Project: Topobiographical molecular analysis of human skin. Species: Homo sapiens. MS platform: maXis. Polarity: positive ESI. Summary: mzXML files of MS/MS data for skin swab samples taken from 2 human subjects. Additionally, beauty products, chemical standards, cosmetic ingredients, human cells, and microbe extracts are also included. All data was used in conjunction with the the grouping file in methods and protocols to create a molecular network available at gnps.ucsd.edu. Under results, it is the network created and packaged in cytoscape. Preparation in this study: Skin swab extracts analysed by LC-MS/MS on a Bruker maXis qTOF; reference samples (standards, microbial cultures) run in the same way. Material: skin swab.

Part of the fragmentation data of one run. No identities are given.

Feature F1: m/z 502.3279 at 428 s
#1 500.372,51
#2 499.871,85
#3 499.372,100
#4 499.218,10
#5 493.842,22
#6 493.334,42
#7 492.366,19
#8 491.860,20
#9 491.357,58
#10 490.856,56
#11 483.334,9
#12 482.843,12
#13 477.233,10
#14 474.713,11
#15 472.312,9
#16 465.154,9
#17 462.378,10
#18 452.373,11
#19 439.212,9
#20 395.741,12
#21 395.223,17
#22 373.205,9
#23 372.284,12
#24 359.240,22
#25 330.321,12
#26 327.081,12
#27 295.203,11
#28 287.186,10
#29 265.160,9
#30 261.180,12
#31 259.086,10
#32 232.120,9
#33 225.220,10
#34 177.112,16
#35 142.090,11
#36 124.104,10

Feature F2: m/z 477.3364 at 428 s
#1 475.727,8
#2 475.213,7
#3 471.817,11
#4 471.320,52
#5 470.341,10
#6 469.847,16
#7 469.345,98
#8 468.844,100
#9 462.382,8
#10 460.332,8
#11 398.136,7
#12 377.350,7
#13 373.209,17
#14 371.728,12
#15 370.730,16
#16 362.222,17
#17 352.764,12
#18 350.777,7
#19 327.756,8
#20 327.153,7
#21 309.199,7
#22 306.245,7
#23 298.165,7
#24 265.166,8
#25 254.086,7
#26 243.155,7
#27 232.126,8
#28 177.107,10
#29 133.083,32
#30 124.080,14
#31 102.064,8

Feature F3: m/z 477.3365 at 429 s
#1 475.348,6
#2 471.821,12
#3 471.316,28
#4 470.468,7
#5 470.343,10
#6 469.846,24
#7 469.346,48
#8 468.845,100
#9 460.331,6
#10 457.789,7
#11 452.823,6
#12 446.843,6
#13 444.388,7
#14 441.336,7
#15 415.356,7
#16 375.211,8
#17 370.735,13
#18 365.366,7
#19 362.744,7
#20 362.223,11
#21 349.984,6
#22 341.225,6
#23 331.167,6
#24 319.751,6
#25 296.189,7
#26 284.735,7
#27 277.095,6
#28 276.152,7
#29 241.153,6
#30 225.107,7
#31 193.001,6
#32 191.144,6
#33 177.110,6
#34 133.083,11
#35 102.066,7
#36 95.085,6

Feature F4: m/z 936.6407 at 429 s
#1 933.588,47
#2 921.622,40
#3 919.659,100
#4 813.094,43
#5 756.198,41
#6 673.314,51
#7 667.056,47
#8 642.308,40
#9 616.443,43
#10 593.335,62
#11 591.347,43
#12 540.345,41
#13 539.254,40
#14 522.998,45
#15 497.336,60
#16 485.310,51
#17 466.338,45
#18 465.342,47
#19 442.500,51
#20 403.210,43
#21 395.358,62
#22 385.359,53
#23 365.132,60
#24 324.304,41
#25 257.182,40
#26 220.120,41
#27 207.130,45
#28 151.145,49
#29 143.096,41
#30 133.091,45
#31 129.070,51
#32 119.088,43
#33 117.085,45
#34 109.099,41
#35 105.067,41
#36 95.083,45

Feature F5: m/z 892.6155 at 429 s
#1 890.563,30
#2 877.628,33
#3 876.635,56
#4 875.630,100
#5 767.635,23
#6 747.362,20
#7 746.655,22
#8 728.578,22
#9 689.412,21
#10 571.344,22
#11 548.332,20
#12 479.333,19
#13 469.369,22
#14 455.318,19
#15 442.278,19
#16 421.199,25
#17 406.241,28
#18 377.272,22
#19 374.347,20
#20 337.106,35
#21 323.259,21
#22 313.169,19
#23 311.216,24
#24 308.218,19
#25 299.192,22
#26 285.276,33
#27 212.028,20
#28 197.080,21
#29 178.996,19
#30 177.109,28
#31 161.095,21
#32 156.096,20
#33 139.042,20
#34 134.086,23
#35 133.083,35
#36 113.131,23

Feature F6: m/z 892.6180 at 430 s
#1 886.533,18
#2 876.629,88
#3 875.633,100
#4 860.538,16
#5 853.446,16
#6 716.352,18
#7 689.455,19
#8 679.405,21
#9 617.377,16
#10 579.528,16
#11 547.402,15
#12 529.316,15
#13 509.402,16
#14 485.292,17
#15 415.219,16
#16 405.225,34
#17 400.264,15
#18 395.384,21
#19 383.356,16
#20 381.198,16
#21 373.328,16
#22 339.032,16
#23 338.216,15
#24 330.307,18
#25 327.196,15
#26 309.193,26
#27 301.211,16
#28 285.275,21
#29 237.169,16
#30 227.118,15
#31 205.186,17
#32 205.146,19
#33 197.116,15
#34 177.110,25
#35 175.098,16
#36 133.083,36

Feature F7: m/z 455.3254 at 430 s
#1 453.346,11
#2 450.308,10
#3 449.804,8
#4 449.310,23
#5 448.334,7
#6 447.831,17
#7 447.411,6
#8 447.331,33
#9 446.945,6
#10 446.828,100
#11 438.321,9
#12 437.240,7
#13 428.295,6
#14 416.107,5
#15 403.134,6
#16 396.270,6
#17 351.704,6
#18 349.222,8
#19 348.723,6
#20 340.203,11
#21 339.267,7
#22 325.287,24
#23 307.259,6
#24 307.175,6
#25 295.697,6
#26 287.732,6
#27 286.277,8
#28 262.112,6
#29 245.226,12
#30 208.124,6
#31 177.113,6
#32 159.128,6
#33 134.100,6
#34 133.086,9

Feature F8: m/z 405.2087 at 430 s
#1 391.334,6
#2 390.194,8
#3 389.334,6
#4 384.326,7
#5 366.136,5
#6 326.269,20
#7 325.271,100
#8 311.230,7
#9 305.230,9
#10 281.250,8
#11 256.140,11
#12 255.146,9
#13 254.023,7
#14 251.166,11
#15 227.056,7
#16 220.014,10
#17 190.060,9
#18 163.072,11
#19 149.131,8
#20 149.021,8

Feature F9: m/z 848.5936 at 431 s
#1 846.545,29
#2 846.478,19
#3 845.527,18
#4 833.599,39
#5 832.606,73
#6 831.605,100
#7 635.374,23
#8 625.426,18
#9 587.478,17
#10 579.346,19
#11 503.361,15
#12 485.294,29
#13 459.290,19
#14 446.374,17
#15 397.231,25
#16 381.191,16
#17 365.131,23
#18 329.300,46
#19 327.203,21
#20 325.270,29
#21 315.253,16
#22 309.184,20
#23 306.221,17
#24 301.139,15
#25 285.272,40
#26 285.242,15
#27 255.130,15
#28 252.204,17
#29 235.113,16
#30 197.226,35
#31 178.112,17
#32 177.110,74
#33 155.087,18
#34 149.085,15
#35 133.084,70
#36 127.148,16

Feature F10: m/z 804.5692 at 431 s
#1 802.571,13
#2 801.960,12
#3 790.573,23
#4 788.581,46
#5 787.576,100
#6 787.422,13
#7 770.551,13
#8 726.445,12
#9 591.280,14
#10 567.464,13
#11 561.418,12
#12 519.273,13
#13 493.346,12
#14 477.042,13
#15 475.155,13
#16 471.297,13
#17 467.301,12
#18 459.285,12
#19 440.195,13
#20 421.192,13
#21 399.709,12
#22 390.124,12
#23 389.013,13
#24 353.276,12
#25 309.280,13
#26 298.210,12
#27 291.176,12
#28 283.211,12
#29 221.136,32
#30 211.089,14
#31 175.093,11
#32 163.075,14
#33 149.092,11
#34 119.084,12
#35 106.039,14
#36 103.077,11

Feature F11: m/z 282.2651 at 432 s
#1 266.252,29
#2 265.249,100
#3 248.240,22
#4 247.239,100
#5 243.231,17
#6 226.212,33
#7 212.207,27
#8 198.183,20
#9 195.176,22
#10 191.176,23
#11 179.100,15
#12 170.152,22
#13 167.180,19
#14 167.143,18
#15 165.163,19
#16 163.145,22
#17 156.137,32
#18 154.130,14
#19 153.129,23
#20 149.132,26
#21 146.116,15
#22 142.120,23
#23 135.113,36
#24 129.110,14
#25 128.105,37
#26 127.110,15
#27 125.092,36
#28 124.117,14
#29 123.079,18
#30 121.099,16
#31 114.091,16
#32 113.108,16
#33 111.115,35
#34 100.074,20
#35 97.098,22
#36 95.083,22

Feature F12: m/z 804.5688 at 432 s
#1 802.501,11
#2 790.599,17
#3 789.577,12
#4 788.577,45
#5 787.577,100
#6 591.362,12
#7 523.413,12
#8 498.402,10
#9 489.311,10
#10 485.285,12
#11 477.307,10
#12 476.309,10
#13 475.318,12
#14 395.281,10
#15 370.897,12
#16 353.218,12
#17 347.183,10
#18 331.280,12
#19 329.305,25
#20 313.270,10
#21 309.158,11
#22 293.180,16
#23 286.280,12
#24 285.278,17
#25 279.121,17
#26 265.161,17
#27 249.151,9
#28 223.156,9
#29 221.133,14
#30 197.220,10
#31 190.170,10
#32 184.069,15
#33 177.110,23
#34 133.084,33
#35 131.072,11
#36 86.094,10

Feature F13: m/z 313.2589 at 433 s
#1 311.258,9
#2 311.163,53
#3 293.185,14
#4 279.230,17
#5 277.178,14
#6 257.239,9
#7 253.143,14
#8 240.241,14
#9 239.232,25
#10 231.091,17
#11 200.053,19
#12 197.030,15
#13 185.134,18
#14 173.098,14
#15 167.139,19
#16 165.164,29
#17 163.149,17
#18 161.095,17
#19 150.057,19
#20 149.057,100
#21 117.064,14
#22 109.095,14
#23 105.033,42
#24 97.101,15

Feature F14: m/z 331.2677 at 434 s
#1 314.272,8
#2 313.260,16
#3 311.185,5
#4 294.193,5
#5 293.215,5
#6 293.184,5
#7 261.106,6
#8 257.250,5
#9 246.110,5
#10 239.236,13
#11 236.038,6
#12 221.222,6
#13 209.187,6
#14 171.168,6
#15 167.070,6
#16 150.059,7
#17 149.058,100
#18 106.038,6
#19 105.031,20

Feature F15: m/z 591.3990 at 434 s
#1 430.371,4
#2 429.373,11
#3 413.367,4
#4 412.363,33
#5 411.360,100
#6 304.252,4
#7 157.099,2
#8 121.102,2

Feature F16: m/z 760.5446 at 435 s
#1 758.463,65
#2 745.541,41
#3 744.558,93
#4 743.555,82
#5 743.497,41
#6 716.378,41
#7 613.412,57
#8 511.374,41
#9 471.103,41
#10 449.297,100
#11 443.329,43
#12 431.243,39
#13 421.232,56
#14 416.265,46
#15 414.239,39
#16 387.180,39
#17 383.243,43
#18 372.234,57
#19 366.135,67
#20 327.207,39
#21 309.181,46
#22 301.094,41
#23 291.186,41
#24 285.271,57
#25 236.166,46
#26 213.112,43
#27 209.097,50
#28 177.112,46
#29 171.105,43
#30 149.058,48
#31 141.162,39
#32 136.116,41
#33 117.096,44
#34 115.072,39
#35 114.101,41
#36 105.036,54

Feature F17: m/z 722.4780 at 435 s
#1 720.967,14
#2 720.566,18
#3 720.526,14
#4 719.964,14
#5 719.556,67
#6 719.423,30
#7 718.557,100
#8 704.424,14
#9 703.538,16
#10 702.544,17
#11 701.541,19
#12 691.440,15
#13 690.494,14
#14 678.504,13
#15 580.826,14
#16 544.419,21
#17 484.352,13
#18 479.242,13
#19 442.981,14
#20 337.223,14
#21 337.128,14
#22 321.207,13
#23 311.269,15
#24 251.040,13
#25 249.160,16
#26 239.173,15
#27 236.949,12
#28 233.132,14
#29 227.916,14
#30 227.123,27
#31 193.131,15
#32 165.130,12
#33 163.115,13
#34 133.084,15
#35 106.072,12
#36 95.082,15

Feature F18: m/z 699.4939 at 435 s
#1 697.512,33
#2 646.442,45
#3 587.192,26
#4 517.168,48
#5 503.303,89
#6 452.256,27
#7 407.228,25
#8 401.228,31
#9 397.218,26
#10 383.274,33
#11 383.117,31
#12 377.697,29
#13 371.234,26
#14 349.226,26
#15 343.146,55
#16 337.105,40
#17 310.186,27
#18 309.182,39
#19 286.266,29
#20 285.277,88
#21 269.254,45
#22 266.167,63
#23 265.163,68
#24 242.251,27
#25 241.253,24
#26 227.125,29
#27 221.138,51
#28 211.132,24
#29 205.143,25
#30 177.111,100
#31 163.074,89
#32 139.075,36
#33 133.084,65
#34 127.148,30
#35 121.095,26
#36 105.033,50

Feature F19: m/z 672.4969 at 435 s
#1 669.914,5
#2 661.338,5
#3 657.505,8
#4 656.501,46
#5 655.638,5
#6 655.496,100
#7 567.444,7
#8 489.199,5
#9 482.350,5
#10 479.381,5
#11 459.280,11
#12 425.343,5
#13 414.826,5
#14 397.252,6
#15 343.149,7
#16 329.301,9
#17 315.122,5
#18 313.273,5
#19 309.185,6
#20 287.058,5
#21 286.277,6
#22 285.278,9
#23 276.189,5
#24 271.215,5
#25 263.211,5
#26 241.250,9
#27 225.220,5
#28 221.139,12
#29 203.138,5
#30 177.112,10
#31 174.992,5
#32 164.077,7
#33 163.074,19
#34 159.111,5
#35 149.053,10
#36 133.083,8

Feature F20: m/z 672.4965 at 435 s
#1 657.499,12
#2 656.499,46
#3 655.496,100
#4 611.468,3
#5 567.447,4
#6 479.395,3
#7 460.287,4
#8 459.274,10
#9 441.267,4
#10 435.362,4
#11 415.250,4
#12 397.237,4
#13 353.213,6
#14 343.146,4
#15 330.303,5
#16 329.302,13
#17 327.203,4
#18 315.121,6
#19 309.190,11
#20 286.279,4
#21 285.278,16
#22 265.164,12
#23 249.163,4
#24 241.247,3
#25 223.152,3
#26 221.137,16
#27 205.143,4
#28 197.226,4
#29 179.129,4
#30 177.109,25
#31 163.074,8
#32 149.056,4
#33 133.084,22
#34 131.068,4
#35 117.088,6
#36 105.034,5

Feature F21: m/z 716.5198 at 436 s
#1 701.511,12
#2 700.530,50
#3 699.523,100
#4 517.267,12
#5 503.306,12
#6 425.335,12
#7 422.355,15
#8 407.256,14
#9 398.822,11
#10 391.338,13
#11 377.232,12
#12 367.135,13
#13 365.138,18
#14 353.225,20
#15 341.908,12
#16 337.104,23
#17 329.305,21
#18 309.196,14
#19 307.165,12
#20 306.144,12
#21 305.129,12
#22 285.275,27
#23 285.245,12
#24 275.225,13
#25 230.197,13
#26 229.191,12
#27 203.135,19
#28 187.152,14
#29 177.109,33
#30 175.147,11
#31 161.090,12
#32 133.083,22
#33 128.147,12
#34 121.103,12
#35 117.089,12
#36 115.107,14

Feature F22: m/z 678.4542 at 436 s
#1 675.526,7
#2 674.527,7
#3 658.504,3
#4 631.431,3
#5 623.438,2
#6 577.094,2
#7 438.282,2
#8 407.347,3
#9 378.246,3
#10 367.137,4
#11 366.137,22
#12 365.134,100
#13 339.106,4
#14 338.102,11
#15 337.197,4
#16 337.102,51
#17 329.305,3
#18 307.262,3
#19 306.016,2
#20 291.186,2
#21 263.179,2
#22 245.190,3
#23 245.150,2
#24 231.055,3
#25 229.148,2
#26 227.163,2
#27 223.145,2
#28 205.113,4
#29 189.173,3
#30 183.097,2
#31 177.111,2
#32 163.075,3
#33 160.130,3
#34 123.041,3
#35 121.099,2
#36 105.032,3

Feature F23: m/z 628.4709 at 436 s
#1 626.463,8
#2 625.407,9
#3 613.477,14
#4 612.473,48
#5 611.476,100
#6 611.025,7
#7 608.443,8
#8 480.395,6
#9 440.261,8
#10 428.362,6
#11 416.254,12
#12 415.252,14
#13 403.333,7
#14 395.362,16
#15 329.300,13
#16 315.231,7
#17 293.177,7
#18 286.280,12
#19 285.278,21
#20 282.191,7
#21 265.170,7
#22 242.254,7
#23 221.137,12
#24 205.140,6
#25 193.098,7
#26 187.106,7
#27 178.114,6
#28 177.110,14
#29 173.095,6
#30 165.092,7
#31 149.063,6
#32 133.084,20
#33 132.112,6
#34 131.068,6
#35 117.090,7
#36 117.073,8

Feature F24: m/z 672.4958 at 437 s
#1 657.513,11
#2 656.499,56
#3 655.495,100
#4 653.635,8
#5 637.471,7
#6 567.464,9
#7 508.371,7
#8 479.381,10
#9 459.273,12
#10 370.947,7
#11 365.129,8
#12 353.231,13
#13 337.105,7
#14 333.200,7
#15 329.306,19
#16 328.200,7
#17 327.197,7
#18 315.119,7
#19 298.165,8
#20 285.275,19
#21 265.163,10
#22 261.099,7
#23 251.144,7
#24 245.072,7
#25 221.137,16
#26 177.112,29
#27 163.077,7
#28 161.116,7
#29 151.152,8
#30 149.054,17
#31 133.084,16
#32 131.083,7
#33 109.101,7
#34 106.037,7
#35 105.071,8
#36 105.033,18

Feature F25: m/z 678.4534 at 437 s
#1 675.525,3
#2 675.412,5
#3 663.473,3
#4 602.348,3
#5 493.350,3
#6 492.361,2
#7 469.374,3
#8 449.263,2
#9 443.337,2
#10 403.266,3
#11 389.244,3
#12 367.137,4
#13 366.134,21
#14 365.134,100
#15 363.896,2
#16 353.201,3
#17 339.106,4
#18 338.108,9
#19 337.100,36
#20 335.793,3
#21 323.216,3
#22 309.266,3
#23 288.009,3
#24 283.257,3
#25 255.222,3
#26 244.099,2
#27 213.165,3
#28 199.125,3
#29 173.116,3
#30 163.073,9
#31 161.042,3
#32 160.992,3
#33 149.055,3
#34 137.066,3
#35 135.113,2
#36 125.096,3

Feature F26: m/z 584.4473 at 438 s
#1 569.450,10
#2 568.447,41
#3 567.444,100
#4 549.440,2
#5 547.355,3
#6 523.422,3
#7 479.394,3
#8 373.235,2
#9 372.231,4
#10 371.226,20
#11 353.212,4
#12 330.305,4
#13 329.304,10
#14 309.187,4
#15 286.282,3
#16 285.277,9
#17 283.176,4
#18 266.164,2
#19 265.163,5
#20 241.249,2
#21 221.137,7
#22 197.225,5
#23 195.120,3
#24 178.122,3
#25 177.111,12
#26 134.087,2
#27 133.085,12
#28 117.091,2
#29 113.132,2
#30 89.060,2

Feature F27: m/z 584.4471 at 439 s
#1 569.453,7
#2 568.448,28
#3 567.445,100
#4 523.416,3
#5 479.390,4
#6 435.369,3
#7 372.232,3
#8 371.225,19
#9 330.308,4
#10 329.303,15
#11 327.198,3
#12 309.190,3
#13 286.278,3
#14 285.276,15
#15 283.171,2
#16 265.162,8
#17 241.252,8
#18 221.137,11
#19 197.225,3
#20 177.111,15
#21 161.114,3
#22 135.099,2
#23 134.088,2
#24 133.086,19

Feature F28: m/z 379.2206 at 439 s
#1 252.091,3
#2 251.087,25
#3 250.085,100
#4 233.077,5
#5 232.074,30
#6 205.081,7
#7 204.079,18
#8 203.071,15
#9 178.074,3
#10 177.068,7
#11 176.059,5
#12 105.032,6
#13 104.048,2

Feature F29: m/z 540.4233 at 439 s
#1 525.425,9
#2 524.423,44
#3 523.418,100
#4 479.388,2
#5 435.368,2
#6 329.303,9
#7 328.205,4
#8 327.199,19
#9 309.188,5
#10 286.279,5
#11 285.276,11
#12 283.174,2
#13 265.164,4
#14 241.249,4
#15 239.144,3
#16 221.136,7
#17 197.224,2
#18 177.110,12
#19 133.085,12

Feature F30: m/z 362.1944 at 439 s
#1 252.091,2
#2 251.087,17
#3 250.084,100
#4 243.096,2
#5 233.077,19
#6 232.074,71
#7 206.086,2
#8 205.080,6
#9 204.078,38
#10 203.072,37
#11 202.066,3
#12 182.097,5
#13 179.078,2
#14 178.074,6
#15 177.069,26
#16 176.061,14
#17 164.076,6
#18 163.074,65
#19 151.096,3
#20 151.052,2
#21 147.047,2
#22 129.032,2
#23 106.036,3
#24 105.032,19
#25 104.050,3

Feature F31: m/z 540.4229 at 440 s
#1 525.423,7
#2 524.422,28
#3 523.419,100
#4 479.392,2
#5 435.363,2
#6 330.307,3
#7 329.302,9
#8 328.203,3
#9 327.200,16
#10 309.187,2
#11 286.281,3
#12 285.277,11
#13 265.162,5
#14 241.251,3
#15 221.137,5
#16 197.225,2
#17 177.110,11
#18 135.102,2
#19 133.085,19

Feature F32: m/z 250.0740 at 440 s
#1 233.076,18
#2 232.074,100
#3 231.941,3
#4 215.184,3
#5 213.083,4
#6 207.081,4
#7 205.080,4
#8 204.076,19
#9 203.070,22
#10 202.968,3
#11 202.061,6
#12 201.053,4
#13 189.977,4
#14 182.087,3
#15 179.081,3
#16 179.049,3
#17 177.063,11
#18 176.059,16
#19 174.963,4
#20 169.064,7
#21 160.032,3
#22 152.057,9
#23 151.060,8
#24 150.045,3
#25 139.040,9
#26 121.062,4
#27 121.026,8
#28 107.966,4
#29 105.032,8
#30 104.046,8
#31 101.038,4
#32 97.986,4
#33 91.054,4

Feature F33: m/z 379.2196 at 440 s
#1 377.292,3
#2 362.207,2
#3 356.171,2
#4 341.210,2
#5 337.210,3
#6 337.172,2
#7 334.158,3
#8 295.268,3
#9 251.087,19
#10 250.085,100
#11 245.066,3
#12 236.053,2
#13 234.079,3
#14 233.079,15
#15 232.074,32
#16 222.092,3
#17 220.076,3
#18 207.082,3
#19 206.072,2
#20 205.080,7
#21 204.080,18
#22 203.071,18
#23 202.068,2
#24 185.892,3
#25 180.008,3
#26 177.066,8
#27 176.060,4
#28 153.989,3
#29 153.060,3
#30 152.061,2
#31 149.007,3
#32 133.069,2
#33 119.071,2
#34 110.974,2
#35 106.033,2
#36 105.031,5

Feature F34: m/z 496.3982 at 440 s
#1 481.398,4
#2 480.394,32
#3 479.392,100
#4 435.366,2
#5 391.341,3
#6 330.304,2
#7 329.303,6
#8 286.277,2
#9 285.275,11
#10 284.176,4
#11 283.174,20
#12 265.163,5
#13 239.147,4
#14 221.137,4
#15 177.110,13
#16 133.084,15

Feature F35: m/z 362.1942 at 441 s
#1 360.325,3
#2 265.244,2
#3 250.087,4
#4 243.097,6
#5 232.073,7
#6 204.080,5
#7 203.069,3
#8 179.091,2
#9 177.072,6
#10 164.077,15
#11 163.073,100
#12 151.104,2
#13 145.032,2
#14 106.039,2
#15 105.033,30

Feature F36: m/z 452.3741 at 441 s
#1 437.371,4
#2 436.369,32
#3 435.366,100
#4 413.380,4
#5 395.373,2
#6 391.336,4
#7 370.299,3
#8 347.317,3
#9 329.302,4
#10 286.277,2
#11 285.275,9
#12 240.150,5
#13 239.147,48
#14 221.135,2
#15 198.227,2
#16 195.122,2
#17 177.111,14
#18 151.094,3
#19 133.083,11

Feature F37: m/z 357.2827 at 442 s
#1 355.290,14
#2 341.228,7
#3 339.287,19
#4 332.301,5
#5 326.208,6
#6 319.132,5
#7 314.286,4
#8 313.290,5
#9 279.097,5
#10 275.150,9
#11 265.249,16
#12 263.269,5
#13 262.856,4
#14 257.099,5
#15 255.053,5
#16 248.243,7
#17 247.236,11
#18 235.247,6
#19 233.096,5
#20 207.130,4
#21 177.160,4
#22 163.154,6
#23 163.074,100
#24 157.123,4
#25 155.180,5
#26 152.061,5
#27 149.138,5
#28 143.108,5
#29 142.073,4
#30 135.112,7
#31 121.098,4
#32 116.054,5
#33 111.117,6
#34 105.032,17
#35 97.044,5
#36 81.878,5

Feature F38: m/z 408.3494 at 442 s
#1 393.347,5
#2 392.343,24
#3 391.340,100
#4 347.317,2
#5 329.304,3
#6 285.277,7
#7 197.227,2
#8 196.125,3
#9 195.121,31
#10 183.080,2
#11 177.110,11
#12 151.097,3
#13 133.085,17
#14 127.145,3

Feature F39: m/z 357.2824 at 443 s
#1 357.277,5
#2 355.282,9
#3 354.335,4
#4 349.308,5
#5 339.289,13
#6 338.339,5
#7 301.277,5
#8 301.008,5
#9 298.921,5
#10 296.290,5
#11 291.227,5
#12 277.095,4
#13 266.252,10
#14 265.251,10
#15 258.245,5
#16 253.152,5
#17 252.270,5
#18 247.239,8
#19 238.994,5
#20 175.029,5
#21 165.070,5
#22 163.074,100
#23 162.940,4
#24 153.124,4
#25 132.100,5
#26 128.145,5
#27 123.116,9
#28 121.100,5
#29 118.975,7
#30 118.085,10
#31 115.072,4
#32 109.096,6
#33 105.033,32
#34 104.847,5
#35 104.113,5
#36 100.068,5

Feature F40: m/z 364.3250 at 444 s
#1 362.264,2
#2 349.323,4
#3 349.263,2
#4 348.316,19
#5 347.314,99
#6 344.697,3
#7 304.290,3
#8 301.132,2
#9 285.277,6
#10 242.260,2
#11 241.249,5
#12 232.059,2
#13 211.187,2
#14 210.180,2
#15 209.120,2
#16 197.223,5
#17 165.082,2
#18 164.084,2
#19 163.072,4
#20 155.178,4
#21 153.105,3
#22 152.099,12
#23 151.095,100
#24 151.060,2
#25 141.165,3
#26 133.084,55
#27 127.148,2
#28 119.082,2
#29 107.070,7
#30 107.038,2
